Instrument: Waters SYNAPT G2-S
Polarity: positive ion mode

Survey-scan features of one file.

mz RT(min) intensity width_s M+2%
100.933 14.01 6.3e2 40 -
392.814 14.01 6.0e2 56 -
308.861 14.01 6.0e2 25 -
276.887 14.01 4.6e2 48 -
240.894 14.01 4.4e2 16 -
335.854 14.01 4.0e2 32 -
232.876 14.01 3.7e2 20 -
152.448 14.01 2.9e2 48 -
324.831 14.01 2.4e2 20 -
234.862 14.09 1.9e3 48 -
172.977 14.09 1.7e3 53 -
367.824 14.09 8.2e2 28 -
209.946 14.09 7.5e2 44 -
263.859 14.09 6.7e2 16 -
171.420 14.09 6.2e2 23 -
210.408 14.09 5.9e2 43 -
280.866 14.09 5.4e2 28 -
278.844 14.09 5.1e2 36 -
239.353 14.09 4.4e2 35 -
174.877 14.09 4.0e2 40 -
413.751 14.09 3.7e2 33 -
194.947 14.09 3.0e2 32 -
289.903 14.09 2.4e2 32 -
336.803 14.09 2.3e2 23 -
170.867 14.09 2.2e2 28 -
131.968 14.15 6.1e2 48 -
226.393 14.15 5.1e2 48 -
187.404 14.15 4.8e2 40 -
189.946 14.15 4.3e2 28 -
232.865 14.15 4.1e2 61 -
379.786 14.15 3.8e2 33 -
248.357 14.15 3.8e2 36 -
196.408 14.15 3.7e2 28 -
210.926 14.15 3.5e2 33 -
368.826 14.15 3.5e2 48 -
284.925 14.15 1.8e2 32 -
218.867 14.23 1.3e3 69 -
219.927 14.23 8.9e2 33 -
116.977 14.23 5.3e2 33 -
179.991 14.23 4.1e2 45 -
